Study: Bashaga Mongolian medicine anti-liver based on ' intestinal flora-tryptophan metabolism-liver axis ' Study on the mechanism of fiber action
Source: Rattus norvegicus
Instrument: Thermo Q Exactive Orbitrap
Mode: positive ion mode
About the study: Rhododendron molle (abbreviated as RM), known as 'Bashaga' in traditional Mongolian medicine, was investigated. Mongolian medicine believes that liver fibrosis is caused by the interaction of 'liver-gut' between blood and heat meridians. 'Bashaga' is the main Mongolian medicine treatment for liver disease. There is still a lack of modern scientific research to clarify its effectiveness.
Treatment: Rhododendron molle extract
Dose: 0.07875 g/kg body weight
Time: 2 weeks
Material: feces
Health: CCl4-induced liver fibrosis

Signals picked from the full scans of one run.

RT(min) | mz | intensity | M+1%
3.86 | 299.2006 | 2.8e5 | -
3.86 | 215.1433 | 2.6e5 | -
3.86 | 257.1901 | 2.6e5 | -
3.86 | 287.1644 | 2.5e5 | -
3.86 | 428.2879 | 2.5e5 | -
3.86 | 389.1593 | 2.4e5 | -
3.89 | 905.3944 | 2.1e6 | 52
3.89 | 243.0880 | 2.1e6 | -
3.89 | 237.1851 | 1.7e6 | -
3.89 | 373.1286 | 1.6e6 | -
3.89 | 494.3108 | 1.5e6 | -
3.89 | 442.2102 | 1.3e6 | 60
3.89 | 347.2430 | 1.3e6 | -
3.89 | 883.4127 | 1.2e6 | 60
3.89 | 284.0583 | 1.2e6 | -
3.89 | 476.3003 | 1.1e6 | -
3.89 | 413.2517 | 1.0e6 | -
3.89 | 461.3007 | 1.0e6 | -
3.89 | 408.1654 | 8.8e5 | -
3.89 | 319.2270 | 7.9e5 | -
3.89 | 337.2375 | 7.7e5 | -
3.89 | 265.1800 | 6.5e5 | -
3.89 | 163.0755 | 5.6e5 | -
3.89 | 247.1694 | 5.3e5 | -
3.89 | 315.2321 | 5.2e5 | -
3.89 | 443.2792 | 5.0e5 | -
3.89 | 376.2118 | 4.7e5 | -
3.89 | 125.0964 | 4.7e5 | -
3.89 | 565.3715 | 4.5e5 | -
3.89 | 281.1749 | 4.4e5 | -
3.89 | 315.1957 | 4.1e5 | -
3.89 | 563.3556 | 4.1e5 | -
3.89 | 219.1745 | 4.1e5 | -
3.89 | 473.2900 | 3.8e5 | -
3.89 | 341.1953 | 3.8e5 | -
3.89 | 549.1764 | 3.7e5 | -
3.89 | 433.2202 | 3.6e5 | -
3.89 | 283.1905 | 3.5e5 | -
3.89 | 299.1844 | 3.4e5 | -
3.89 | 339.1796 | 3.4e5 | -
